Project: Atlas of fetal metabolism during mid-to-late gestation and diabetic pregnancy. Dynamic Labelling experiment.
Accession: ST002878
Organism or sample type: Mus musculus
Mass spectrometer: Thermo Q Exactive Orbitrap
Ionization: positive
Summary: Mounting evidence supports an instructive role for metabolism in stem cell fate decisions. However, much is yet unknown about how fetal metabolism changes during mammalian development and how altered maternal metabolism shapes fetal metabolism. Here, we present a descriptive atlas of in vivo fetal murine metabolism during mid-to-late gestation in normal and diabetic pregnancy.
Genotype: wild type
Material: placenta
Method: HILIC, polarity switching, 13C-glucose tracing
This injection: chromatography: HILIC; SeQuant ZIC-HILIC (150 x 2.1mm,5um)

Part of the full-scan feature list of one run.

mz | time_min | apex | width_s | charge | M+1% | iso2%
754.0368 | 8.30 | 1.5e4 | 13 | - | - | -
420.1617 | 8.30 | 1.2e4 | 23 | - | - | -
335.1340 | 8.30 | 1.1e4 | 13 | - | - | -
121.9662 | 8.30 | 1.0e4 | 161 | - | - | -
101.1157 | 8.30 | 5.8e3 | 63 | - | - | -
335.0727 | 8.35 | 8.3e4 | 20 | 1 | 11 | -
212.1053 | 8.35 | 7.6e4 | 63 | - | - | -
253.0078 | 8.35 | 3.9e4 | 30 | - | - | -
268.1021 | 8.35 | 3.7e4 | 16 | - | - | -
732.3763 | 8.35 | 3.6e4 | 20 | 3 | 69 | -
732.5420 | 8.35 | 3.6e4 | 16 | - | - | -
124.9375 | 8.35 | 3.5e4 | 49 | - | - | -
262.1388 | 8.35 | 3.3e4 | 16 | - | - | -
799.0459 | 8.35 | 3.3e4 | 30 | - | - | -
422.2232 | 8.35 | 3.0e4 | 16 | - | - | -
743.2145 | 8.35 | 2.5e4 | 16 | - | - | -
810.6878 | 8.35 | 2.1e4 | 23 | - | - | -
275.1705 | 8.35 | 1.9e4 | 13 | - | - | -
976.1649 | 8.35 | 1.8e4 | 19 | - | - | -
743.1287 | 8.35 | 1.7e4 | 23 | - | - | -
742.9624 | 8.35 | 1.4e4 | 26 | - | - | -
798.5900 | 8.35 | 1.4e4 | 19 | - | - | -
878.5490 | 8.35 | 1.4e4 | 36 | - | - | -
397.1472 | 8.35 | 1.1e4 | 13 | - | - | -
676.1916 | 8.35 | 8.7e3 | 19 | - | - | -
179.0484 | 8.35 | 7.9e3 | 46 | - | - | -
234.1332 | 8.35 | 6.5e3 | 178 | - | - | -
198.1125 | 8.35 | 5.3e3 | 80 | - | - | -
175.0823 | 8.40 | 6.5e4 | 13 | - | - | -
349.0534 | 8.40 | 5.4e4 | 20 | - | - | -
810.5061 | 8.40 | 1.9e4 | 23 | - | - | -
810.3225 | 8.40 | 1.5e4 | 20 | - | - | -
201.9641 | 8.40 | 1.2e4 | 30 | - | - | -
559.1563 | 8.40 | 9.5e3 | 63 | - | - | -
424.9849 | 8.40 | 8.4e3 | 13 | - | - | -
258.2785 | 8.40 | 5.5e3 | 501 | - | - | -
305.9483 | 8.46 | 4.7e4 | 26 | - | - | -
147.1126 | 8.46 | 4.2e4 | 16 | - | - | -
748.2959 | 8.46 | 3.5e4 | 16 | - | - | -
298.1364 | 8.46 | 3.1e4 | 16 | - | - | -
371.0350 | 8.46 | 2.0e4 | 16 | - | - | -
357.0545 | 8.46 | 1.6e4 | 23 | - | - | -
810.5955 | 8.46 | 1.6e4 | 33 | - | - | -
304.1605 | 8.46 | 1.6e4 | 29 | - | - | -
770.2776 | 8.46 | 1.6e4 | 20 | - | - | -
878.6498 | 8.46 | 1.5e4 | 29 | - | - | -
234.1440 | 8.46 | 1.5e4 | 13 | - | - | -
810.4126 | 8.46 | 1.1e4 | 26 | - | - | -
891.4539 | 8.46 | 1.1e4 | 23 | - | - | -
891.6558 | 8.46 | 9.9e3 | 20 | - | - | -
976.2761 | 8.46 | 9.3e3 | 23 | - | - | -
274.9895 | 8.46 | 7.7e3 | 23 | - | - | -
321.9510 | 8.46 | 5.6e3 | 20 | - | - | -
291.1544 | 8.46 | 5.0e3 | 13 | - | - | -
152.0704 | 8.51 | 3.3e4 | 23 | - | - | -
283.9664 | 8.51 | 2.6e4 | 23 | - | - | -
191.0659 | 8.51 | 2.5e4 | 20 | - | - | -
145.0494 | 8.51 | 2.4e4 | 40 | - | - | -
110.0603 | 8.51 | 2.3e4 | 23 | - | - | -
293.0971 | 8.51 | 2.0e4 | 20 | - | - | -
425.9067 | 8.51 | 1.5e4 | 20 | - | - | -
220.0574 | 8.51 | 1.4e4 | 20 | - | - | -
219.1336 | 8.51 | 1.2e4 | 13 | - | - | -
810.8685 | 8.51 | 1.2e4 | 26 | - | - | -
403.9248 | 8.51 | 1.1e4 | 20 | - | - | -
287.0630 | 8.51 | 1.1e4 | 16 | - | - | -
810.9597 | 8.51 | 1.0e4 | 20 | - | - | -
198.0757 | 8.51 | 9.5e3 | 16 | - | - | -
99.0443 | 8.51 | 8.3e3 | 67 | - | - | -
446.0182 | 8.51 | 8.1e3 | 13 | - | - | -
423.8989 | 8.51 | 7.5e3 | 13 | - | - | -
502.8225 | 8.51 | 6.2e3 | 16 | - | - | -
156.1494 | 8.51 | 4.6e3 | 77 | - | - | -
283.0182 | 8.57 | 7.3e4 | 26 | - | - | -
262.9062 | 8.57 | 6.6e4 | 26 | - | - | -
109.0286 | 8.57 | 6.1e4 | 20 | - | - | -
562.1530 | 8.57 | 5.7e4 | 20 | 1 | 22 | -
315.0789 | 8.57 | 5.4e4 | 49 | - | - | -
382.8645 | 8.57 | 3.0e4 | 23 | - | - | -
112.1081 | 8.57 | 1.7e4 | 120 | - | - | -
584.1348 | 8.57 | 1.4e4 | 16 | - | - | -
244.8955 | 8.57 | 1.2e4 | 30 | - | - | -
240.9245 | 8.57 | 1.1e4 | 16 | - | - | -
271.0681 | 8.57 | 1.1e4 | 17 | - | - | -
300.8907 | 8.57 | 1.0e4 | 30 | - | - | -
482.1963 | 8.57 | 1.0e4 | 16 | - | - | -
176.9613 | 8.57 | 1.0e4 | 23 | - | - | -
380.8568 | 8.57 | 1.0e4 | 16 | - | - | -
424.9587 | 8.57 | 8.3e3 | 23 | - | - | -
183.9743 | 8.57 | 6.1e3 | 33 | - | - | -
238.1793 | 8.57 | 3.9e3 | 17 | - | - | -
100.1124 | 8.62 | 8.8e4 | 118 | - | - | -
447.0662 | 8.62 | 6.5e4 | 20 | 1 | 12 | -
233.1490 | 8.62 | 4.2e4 | 13 | - | - | -
346.0399 | 8.62 | 3.8e4 | 20 | - | - | -
293.0835 | 8.62 | 2.1e4 | 13 | - | - | -
247.1393 | 8.62 | 1.8e4 | 16 | - | - | -
284.8879 | 8.62 | 1.4e4 | 50 | - | - | -
231.0107 | 8.62 | 1.2e4 | 33 | - | - | -
354.0348 | 8.62 | 1.2e4 | 33 | - | - | -
